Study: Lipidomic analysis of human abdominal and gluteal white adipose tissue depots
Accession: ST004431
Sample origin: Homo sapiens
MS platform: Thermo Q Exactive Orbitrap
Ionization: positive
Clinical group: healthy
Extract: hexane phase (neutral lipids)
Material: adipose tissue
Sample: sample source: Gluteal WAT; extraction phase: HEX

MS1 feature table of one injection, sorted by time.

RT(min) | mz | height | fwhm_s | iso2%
10.50 | 533.4556 | 2.5e5 | 19 | -
10.50 | 422.8830 | 9.4e4 | 168 | -
10.55 | 556.4948 | 1.1e6 | 11 | -
10.55 | 577.4445 | 7.6e5 | 11 | -
10.55 | 535.4340 | 1.7e5 | 16 | -
10.59 | 731.4921 | 8.5e5 | 13 | -
10.59 | 583.5145 | 6.0e5 | 27 | -
10.59 | 722.5010 | 4.9e5 | 21 | -
10.59 | 563.4674 | 3.7e5 | 11 | -
10.59 | 447.3845 | 3.5e5 | 182 | -
10.59 | 311.2584 | 3.4e5 | 13 | -
10.59 | 670.4105 | 3.0e5 | 13 | -
10.59 | 668.6204 | 2.6e5 | 19 | -
10.59 | 754.6211 | 2.4e5 | 21 | -
10.59 | 383.3165 | 2.2e5 | 13 | -
10.59 | 296.2309 | 1.7e5 | 67 | -
10.64 | 753.4244 | 1.6e6 | 11 | -
10.64 | 607.3922 | 1.6e6 | 13 | -
10.64 | 752.5384 | 1.4e6 | 19 | 13
10.64 | 745.4924 | 9.1e5 | 13 | -
10.64 | 706.4946 | 8.4e5 | 11 | -
10.64 | 821.4101 | 6.9e5 | 11 | -
10.64 | 770.4151 | 5.3e5 | 13 | -
10.64 | 743.3935 | 3.4e5 | 13 | -
10.64 | 792.6060 | 3.0e5 | 13 | -
10.64 | 298.2465 | 1.2e5 | 86 | -
10.64 | 369.2643 | 9.4e4 | 32 | -
10.64 | 370.1294 | 9.1e4 | 274 | -
10.68 | 722.5303 | 1.4e6 | 21 | -
10.68 | 721.5081 | 9.3e5 | 19 | -
10.68 | 685.4854 | 5.4e5 | 16 | -
10.68 | 835.5254 | 5.3e5 | 21 | -
10.68 | 708.5765 | 4.9e5 | 19 | -
10.68 | 780.5331 | 4.4e5 | 13 | -
10.68 | 750.5214 | 2.9e5 | 16 | -
10.68 | 905.8378 | 2.0e5 | 516 | -
10.68 | 751.5544 | 1.8e5 | 21 | -
10.68 | 736.6102 | 1.3e5 | 32 | -
10.68 | 819.5314 | 1.2e5 | 13 | -
10.72 | 704.4134 | 6.1e5 | 19 | -
10.72 | 1075.7127 | 4.1e5 | 21 | -
10.72 | 1045.6508 | 2.4e5 | 19 | -
10.72 | 720.5128 | 1.8e5 | 16 | -
10.72 | 453.8625 | 1.0e5 | 99 | -
10.77 | 564.5000 | 8.6e5 | 11 | -
10.77 | 547.4736 | 6.8e5 | 11 | -
10.77 | 657.5477 | 2.0e5 | 11 | -
10.77 | 439.8168 | 1.3e5 | 19 | -
10.77 | 385.8740 | 9.4e4 | 153 | -
10.77 | 623.4528 | 9.2e4 | 16 | -
10.81 | 582.5105 | 1.4e6 | 27 | -
10.81 | 613.4819 | 1.1e6 | 16 | -
10.81 | 587.4663 | 8.6e5 | 16 | -
10.81 | 629.4569 | 2.9e5 | 13 | -
10.81 | 592.5294 | 1.5e5 | 11 | -
10.81 | 637.9721 | 1.3e5 | 303 | -
10.81 | 337.2742 | 1.2e5 | 27 | -
10.81 | 656.5494 | 8.9e4 | 46 | -
10.81 | 280.2360 | 8.7e4 | 91 | -
10.81 | 603.5362 | 7.8e4 | 22 | -
10.81 | 505.8926 | 7.7e4 | 19 | -
10.81 | 894.8074 | 7.1e4 | 48 | -
10.81 | 315.2538 | 6.9e4 | 30 | -
10.86 | 533.4558 | 1.8e5 | 11 | -
10.86 | 659.9850 | 1.1e5 | 246 | -
10.86 | 306.8525 | 1.1e5 | 155 | -
10.90 | 522.5258 | 3.1e5 | 11 | -
10.90 | 702.5380 | 1.2e5 | 163 | -
10.90 | 518.4582 | 9.9e4 | 51 | -
10.90 | 326.2333 | 9.3e4 | 206 | -
10.90 | 668.5463 | 7.6e4 | 13 | -
10.90 | 281.2120 | 7.5e4 | 88 | -
10.90 | 363.2939 | 6.7e4 | 27 | -
10.95 | 655.5729 | 7.7e4 | 70 | -
10.95 | 342.8697 | 7.0e4 | 67 | -
10.95 | 439.8732 | 6.7e4 | 59 | -
10.99 | 598.5064 | 4.2e5 | 19 | -
10.99 | 550.2192 | 4.2e5 | 14 | -
10.99 | 1072.3109 | 3.2e5 | 8 | -
10.99 | 603.4614 | 2.8e5 | 14 | -
10.99 | 579.4287 | 6.5e4 | 32 | -
11.04 | 634.5425 | 1.4e6 | 21 | -
11.04 | 639.4979 | 7.4e5 | 21 | -
11.08 | 537.3625 | 1.3e5 | 16 | -
11.08 | 655.4721 | 1.3e5 | 16 | -
11.08 | 760.5857 | 1.0e5 | 21 | -
11.08 | 432.2818 | 9.1e4 | 158 | -
11.08 | 425.3666 | 7.4e4 | 78 | -
11.08 | 334.8765 | 7.2e4 | 59 | -
11.13 | 546.4564 | 3.5e5 | 13 | -
11.13 | 540.3957 | 2.1e5 | 13 | -
11.13 | 927.6744 | 1.2e5 | 11 | -
11.13 | 412.8544 | 9.0e4 | 73 | -
11.13 | 495.8352 | 8.3e4 | 19 | -
11.13 | 476.3092 | 6.8e4 | 48 | -
11.17 | 550.4182 | 1.1e5 | 174 | -
11.17 | 734.5713 | 8.8e4 | 16 | -
11.17 | 395.2893 | 7.9e4 | 75 | -
11.17 | 267.2326 | 6.8e4 | 40 | -
11.22 | 538.5210 | 6.2e5 | 13 | -
11.22 | 560.5030 | 4.5e5 | 13 | -
11.22 | 520.5106 | 2.5e5 | 11 | -
11.22 | 551.4259 | 1.2e5 | 11 | -
11.22 | 479.4473 | 9.6e4 | 13 | -
11.22 | 501.4296 | 8.5e4 | 19 | -
11.22 | 301.9012 | 7.2e4 | 59 | -
11.26 | 629.4779 | 1.8e5 | 22 | -
11.26 | 454.8669 | 8.0e4 | 67 | -
11.26 | 682.5635 | 6.7e4 | 35 | -
11.26 | 862.7873 | 5.5e4 | 27 | -
11.31 | 613.4824 | 4.7e5 | 11 | -
11.31 | 433.4057 | 3.1e5 | 11 | -
11.31 | 624.5220 | 2.7e5 | 24 | -
11.31 | 575.4670 | 1.6e5 | 21 | -
11.31 | 483.3800 | 6.8e4 | 32 | -
11.31 | 363.3116 | 6.4e4 | 32 | -
11.35 | 710.5943 | 1.4e5 | 153 | -
11.35 | 359.2057 | 7.9e4 | 126 | -
11.35 | 715.5507 | 6.8e4 | 16 | -
11.40 | 741.5667 | 8.3e4 | 16 | -
11.40 | 535.4018 | 6.8e4 | 24 | -
11.44 | 736.6108 | 1.3e5 | 56 | -
11.44 | 550.6303 | 1.1e5 | 75 | -
11.49 | 686.5585 | 2.0e5 | 16 | -
11.53 | 658.5430 | 3.0e5 | 11 | -
11.53 | 663.4967 | 1.8e5 | 11 | -
11.53 | 622.5428 | 8.8e4 | 11 | -
11.53 | 628.5000 | 8.2e4 | 38 | -
11.53 | 504.3624 | 5.9e4 | 22 | -
11.58 | 596.5280 | 1.9e5 | 19 | -
11.58 | 586.5062 | 1.8e5 | 19 | -
11.58 | 601.4827 | 1.6e5 | 19 | -
11.58 | 767.5833 | 1.0e5 | 11 | -
11.58 | 762.6269 | 8.6e4 | 16 | -
11.58 | 269.1757 | 6.6e4 | 27 | -
11.58 | 768.6371 | 6.3e4 | 21 | -
11.58 | 371.2805 | 5.8e4 | 22 | -
11.58 | 754.6549 | 5.7e4 | 27 | -
11.62 | 848.2747 | 8.3e5 | 13 | 60
11.62 | 374.0641 | 6.9e4 | 48 | -
11.62 | 328.3219 | 6.4e4 | 40 | -
11.67 | 513.4208 | 6.1e4 | 21 | -
11.67 | 372.0670 | 6.0e4 | 56 | -
11.67 | 656.5852 | 5.7e4 | 24 | -
11.71 | 532.8838 | 6.5e4 | 54 | -
11.71 | 417.8043 | 6.3e4 | 24 | -
11.71 | 363.2944 | 6.0e4 | 24 | -
11.71 | 872.7745 | 5.6e4 | 22 | -
11.71 | 483.8439 | 5.5e4 | 13 | -
11.71 | 719.8562 | 5.4e4 | 27 | -
11.75 | 575.4924 | 4.3e5 | 13 | -
11.75 | 618.5689 | 1.2e5 | 11 | -
11.75 | 388.2552 | 1.1e5 | 319 | -
11.75 | 552.1984 | 8.3e4 | 153 | -
11.75 | 522.8547 | 6.4e4 | 11 | -
11.75 | 284.9110 | 5.7e4 | 35 | -
11.80 | 266.1735 | 8.7e4 | 115 | -
11.80 | 469.3944 | 7.8e4 | 75 | -
11.80 | 788.6432 | 6.7e4 | 13 | -
11.80 | 656.5503 | 6.5e4 | 11 | -
11.80 | 480.8423 | 5.3e4 | 16 | -
11.84 | 725.5222 | 7.2e4 | 13 | -
11.89 | 436.8721 | 1.2e5 | 311 | -
11.89 | 561.1114 | 6.9e4 | 56 | -
11.93 | 665.5137 | 5.1e5 | 16 | -
11.93 | 1147.3307 | 3.1e5 | 11 | -
11.93 | 670.5630 | 2.1e5 | 54 | -
11.93 | 675.5177 | 1.7e5 | 24 | -
11.93 | 714.5904 | 1.1e5 | 16 | -
11.93 | 333.3007 | 9.0e4 | 230 | -
11.93 | 408.2314 | 9.0e4 | 147 | -
11.93 | 375.3227 | 8.5e4 | 115 | -
11.93 | 704.0116 | 7.2e4 | 78 | -
11.93 | 270.2800 | 7.1e4 | 54 | -
11.93 | 686.4975 | 6.2e4 | 21 | -
11.98 | 631.4717 | 1.4e6 | 13 | -
11.98 | 660.5583 | 7.7e5 | 19 | 10
11.98 | 638.5736 | 6.0e5 | 16 | -
11.98 | 339.2901 | 5.6e5 | 32 | -
11.98 | 634.5422 | 4.9e5 | 11 | -
11.98 | 659.5058 | 3.8e5 | 13 | -
11.98 | 639.4977 | 3.3e5 | 11 | -
11.98 | 683.4849 | 2.9e5 | 13 | -
11.98 | 676.5295 | 1.8e5 | 11 | -
11.98 | 593.5155 | 1.6e5 | 11 | -
11.98 | 385.2109 | 1.1e5 | 177 | -
11.98 | 337.2360 | 6.7e4 | 78 | -
11.98 | 378.9016 | 6.5e4 | 62 | -
12.02 | 710.4750 | 6.4e5 | 11 | -
12.02 | 311.2585 | 4.1e5 | 19 | -
12.02 | 623.3698 | 3.7e5 | 11 | -
12.02 | 657.4690 | 3.1e5 | 11 | -
12.02 | 285.2431 | 2.1e5 | 24 | -
12.02 | 392.2657 | 9.6e4 | 126 | -
12.02 | 319.2852 | 8.2e4 | 129 | -
12.02 | 702.4166 | 8.1e4 | 11 | -
12.02 | 709.8271 | 7.8e4 | 112 | -
12.02 | 255.1963 | 7.6e4 | 104 | -
12.02 | 409.2729 | 6.7e4 | 88 | -
12.02 | 363.2290 | 6.3e4 | 24 | -
12.07 | 605.4560 | 1.2e6 | 13 | -
12.07 | 549.4891 | 4.0e5 | 16 | -
12.07 | 633.4902 | 3.6e5 | 13 | -
12.07 | 744.1718 | 3.2e5 | 19 | 57
12.07 | 621.4510 | 1.6e5 | 27 | -
12.07 | 567.4998 | 1.1e5 | 11 | -
12.07 | 696.6507 | 1.0e5 | 11 | -
12.07 | 253.1806 | 8.2e4 | 73 | -
12.07 | 754.6206 | 8.2e4 | 21 | -
12.07 | 454.2942 | 7.6e4 | 99 | -
12.07 | 301.2939 | 7.4e4 | 59 | -
12.07 | 424.2038 | 7.1e4 | 81 | -
12.07 | 252.9979 | 6.8e4 | 27 | -
12.11 | 558.5112 | 5.4e5 | 11 | -
12.11 | 696.5785 | 1.3e5 | 53 | -
12.11 | 725.6127 | 7.2e4 | 27 | -
12.11 | 457.2738 | 7.1e4 | 78 | -
12.15 | 406.2811 | 7.0e5 | 295 | -
12.20 | 657.4877 | 1.4e6 | 13 | -
12.20 | 664.5893 | 6.7e5 | 13 | -
12.20 | 601.5238 | 5.6e5 | 27 | -
12.20 | 393.2994 | 5.4e5 | 182 | -
12.20 | 685.5210 | 4.2e5 | 13 | -
12.20 | 619.5312 | 2.2e5 | 13 | -
12.20 | 700.5761 | 1.5e5 | 40 | -
12.20 | 615.9589 | 1.2e5 | 284 | -
12.20 | 728.6076 | 1.0e5 | 24 | -
12.20 | 551.5537 | 9.6e4 | 13 | -
12.20 | 417.3470 | 9.3e4 | 121 | -
12.20 | 268.1996 | 9.1e4 | 161 | -
12.20 | 341.2331 | 8.7e4 | 169 | -
12.20 | 490.3761 | 7.8e4 | 121 | -
12.20 | 257.1002 | 7.7e4 | 104 | -
12.20 | 439.8172 | 7.4e4 | 48 | -
12.20 | 363.2942 | 7.1e4 | 29 | -
12.24 | 358.2018 | 2.6e5 | 338 | -
12.24 | 684.5802 | 1.6e5 | 78 | -
12.24 | 689.5338 | 1.4e5 | 51 | -
12.24 | 352.2469 | 1.4e5 | 201 | -
12.24 | 372.0669 | 6.3e4 | 48 | -
12.29 | 631.4714 | 1.3e6 | 13 | -
12.29 | 575.5052 | 5.7e5 | 13 | -
12.29 | 337.2744 | 4.7e5 | 16 | -
12.29 | 683.4853 | 3.2e5 | 13 | -
12.29 | 564.5005 | 2.9e5 | 19 | -
12.29 | 569.4560 | 1.8e5 | 11 | -
12.29 | 416.3746 | 1.7e5 | 316 | -
12.29 | 314.2780 | 1.3e5 | 35 | -
12.29 | 432.3333 | 7.9e4 | 48 | -
12.29 | 527.9065 | 7.2e4 | 32 | -
12.33 | 600.5219 | 8.1e5 | 35 | -
12.33 | 605.4776 | 5.4e5 | 29 | -
12.33 | 647.4663 | 2.1e5 | 24 | -
12.33 | 574.5425 | 1.8e5 | 13 | -
12.33 | 623.4539 | 7.1e4 | 11 | -
12.33 | 603.5363 | 6.9e4 | 13 | -
12.38 | 626.5375 | 1.1e6 | 29 | -
12.38 | 631.4932 | 6.9e5 | 21 | -
12.38 | 671.4877 | 3.2e5 | 11 | -
12.38 | 934.8102 | 3.0e5 | 11 | -
12.38 | 939.7646 | 2.7e5 | 11 | -
12.38 | 300.2178 | 7.9e4 | 61 | -
12.42 | 550.5578 | 4.8e5 | 11 | -
12.47 | 652.5532 | 7.2e5 | 38 | -
12.47 | 657.5092 | 4.6e5 | 32 | -
12.47 | 658.5120 | 3.4e5 | 46 | -
12.47 | 577.4830 | 1.7e5 | 13 | -
12.47 | 673.4822 | 1.3e5 | 29 | -
12.51 | 662.5742 | 2.6e5 | 16 | -
12.51 | 908.7933 | 1.7e5 | 19 | -
12.51 | 667.5313 | 1.6e5 | 16 | -
12.51 | 270.2799 | 1.1e5 | 104 | -
12.51 | 703.5470 | 8.2e4 | 27 | -
12.51 | 328.3583 | 8.0e4 | 171 | -
12.51 | 269.1756 | 7.1e4 | 13 | -
12.55 | 536.1674 | 9.4e4 | 150 | -
12.55 | 253.1806 | 8.9e4 | 64 | -
12.55 | 267.2326 | 6.9e4 | 53 | -
12.60 | 551.5527 | 1.6e5 | 11 | -
12.60 | 573.5343 | 1.3e5 | 11 | -
12.60 | 888.7672 | 7.2e4 | 19 | -
12.69 | 764.6421 | 5.0e5 | 37 | -
12.69 | 769.5976 | 4.7e5 | 27 | -
12.69 | 529.4636 | 4.4e5 | 11 | -
12.69 | 597.4875 | 4.4e5 | 11 | -
12.69 | 624.5583 | 3.5e5 | 16 | -
12.69 | 629.5140 | 2.8e5 | 13 | -
12.69 | 546.8330 | 8.3e4 | 155 | -
12.69 | 342.8697 | 7.1e4 | 27 | -
12.73 | 922.2936 | 6.1e5 | 11 | 64
12.73 | 678.5688 | 6.0e5 | 24 | 20
12.73 | 683.5243 | 4.0e5 | 22 | -
12.73 | 743.5819 | 3.4e5 | 22 | -
12.73 | 568.4293 | 2.2e5 | 14 | -
12.73 | 785.5712 | 1.1e5 | 13 | -
12.73 | 706.5992 | 9.7e4 | 19 | -
12.73 | 469.3944 | 7.7e4 | 32 | -
12.73 | 429.3740 | 7.5e4 | 11 | -
12.73 | 337.2359 | 7.1e4 | 32 | -
12.73 | 682.3653 | 5.5e4 | 16 | -
12.78 | 738.6264 | 4.6e5 | 30 | -
12.78 | 603.4981 | 4.6e5 | 14 | -
12.78 | 598.5424 | 3.2e5 | 16 | -
12.78 | 699.4982 | 1.2e5 | 16 | -
12.78 | 609.5952 | 1.2e5 | 11 | -
12.78 | 566.5530 | 1.1e5 | 11 | -
12.82 | 712.6103 | 2.4e5 | 35 | -
12.82 | 717.5658 | 1.4e5 | 27 | -
12.82 | 700.5763 | 8.8e4 | 13 | -
12.82 | 514.3777 | 7.7e4 | 35 | -
12.82 | 391.1084 | 7.1e4 | 46 | -
12.82 | 651.3371 | 7.0e4 | 46 | -
12.87 | 795.6133 | 3.2e5 | 19 | -
12.87 | 577.4821 | 2.4e5 | 13 | -
12.87 | 644.5632 | 2.0e5 | 13 | -
12.87 | 649.5195 | 1.1e5 | 11 | -
12.91 | 790.6576 | 4.5e5 | 19 | -
12.91 | 714.5896 | 3.3e5 | 13 | -
12.91 | 614.5365 | 2.7e5 | 19 | -
12.91 | 709.5437 | 1.7e5 | 24 | -
12.91 | 619.4929 | 1.6e5 | 19 | -
12.91 | 725.5202 | 1.0e5 | 69 | -
12.91 | 490.8708 | 9.1e4 | 75 | -
12.91 | 461.3653 | 8.0e4 | 153 | -
12.91 | 495.8355 | 7.3e4 | 67 | -
12.91 | 476.3087 | 7.2e4 | 43 | -
12.91 | 453.8630 | 7.0e4 | 21 | -
12.91 | 894.8093 | 6.8e4 | 40 | -
12.96 | 419.3530 | 1.3e6 | 13 | -
12.96 | 531.4790 | 1.1e6 | 13 | -
12.96 | 562.5211 | 5.3e5 | 13 | -
12.96 | 704.5838 | 3.7e5 | 21 | -
12.96 | 662.5740 | 3.0e5 | 11 | -
12.96 | 298.3476 | 1.3e5 | 324 | -
12.96 | 514.4109 | 1.1e5 | 270 | -
12.96 | 317.8863 | 1.1e5 | 158 | -
12.96 | 396.9080 | 9.8e4 | 150 | -
12.96 | 412.8544 | 9.5e4 | 72 | -
12.96 | 283.2274 | 8.9e4 | 171 | -
12.96 | 252.9978 | 8.3e4 | 59 | -
12.96 | 719.8555 | 7.7e4 | 24 | -
12.96 | 453.1673 | 7.1e4 | 35 | -
12.96 | 284.9109 | 6.8e4 | 40 | -
12.96 | 628.4996 | 6.5e4 | 40 | -
12.96 | 522.8549 | 6.3e4 | 27 | -
13.00 | 919.8172 | 9.4e4 | 193 | -
13.00 | 943.7393 | 8.6e4 | 11 | -
13.00 | 259.1912 | 7.4e4 | 142 | -
13.00 | 532.8835 | 7.4e4 | 53 | -
13.00 | 307.8575 | 7.4e4 | 29 | -
13.00 | 363.2938 | 7.0e4 | 19 | -
13.00 | 494.8312 | 6.6e4 | 30 | -
13.05 | 640.5545 | 1.4e5 | 37 | -
13.05 | 317.1158 | 9.3e4 | 147 | -
13.05 | 270.2151 | 8.0e4 | 195 | -
13.05 | 480.8423 | 6.4e4 | 19 | -
13.09 | 441.2990 | 3.8e5 | 185 | -
13.09 | 394.3027 | 1.4e5 | 174 | -
13.09 | 728.6073 | 1.1e5 | 24 | -
13.09 | 439.8734 | 9.3e4 | 48 | -
13.09 | 645.5091 | 8.9e4 | 19 | -
13.09 | 301.9011 | 8.1e4 | 61 | -
13.09 | 378.9016 | 7.8e4 | 56 | -
13.13 | 591.3984 | 3.1e5 | 11 | -
13.13 | 302.1452 | 1.6e5 | 174 | -
13.13 | 530.5165 | 1.4e5 | 11 | -
13.13 | 666.5691 | 1.1e5 | 53 | -
13.13 | 455.3148 | 8.8e4 | 136 | -
13.13 | 280.2359 | 8.2e4 | 78 | -
13.18 | 349.0610 | 9.3e4 | 171 | -
13.18 | 452.2353 | 7.3e4 | 56 | -
13.22 | 385.1550 | 7.8e4 | 145 | -
13.22 | 391.1083 | 7.7e4 | 11 | -
13.22 | 651.3370 | 7.2e4 | 13 | -
13.22 | 505.3539 | 6.9e4 | 13 | -
13.27 | 646.5770 | 1.6e5 | 11 | -
13.27 | 478.8454 | 9.8e4 | 75 | -
13.27 | 417.3468 | 8.9e4 | 16 | -
13.27 | 267.2325 | 6.8e4 | 27 | -
13.31 | 651.5332 | 1.4e5 | 13 | -
13.31 | 513.4206 | 6.6e4 | 13 | -
13.36 | 596.6102 | 3.4e5 | 13 | -
13.36 | 698.5935 | 2.4e5 | 29 | -
13.36 | 703.5477 | 1.8e5 | 13 | -
13.36 | 818.1899 | 1.8e5 | 19 | -
13.36 | 703.5102 | 1.8e5 | 13 | -
13.36 | 756.6392 | 1.7e5 | 19 | -
13.36 | 819.1903 | 1.6e5 | 11 | -
13.36 | 742.6214 | 1.3e5 | 24 | -
13.36 | 392.2655 | 1.2e5 | 72 | -
13.36 | 414.1840 | 1.0e5 | 174 | -
13.36 | 689.5373 | 9.3e4 | 11 | -
13.36 | 535.4016 | 7.6e4 | 16 | -
13.40 | 666.6042 | 9.6e5 | 11 | -
13.40 | 603.5355 | 8.7e5 | 11 | -
13.40 | 687.5355 | 8.7e5 | 11 | -
13.40 | 711.5150 | 6.2e5 | 13 | -
13.40 | 682.5784 | 5.1e5 | 11 | -
13.40 | 729.5854 | 3.5e5 | 11 | -
13.40 | 621.5469 | 3.1e5 | 11 | -
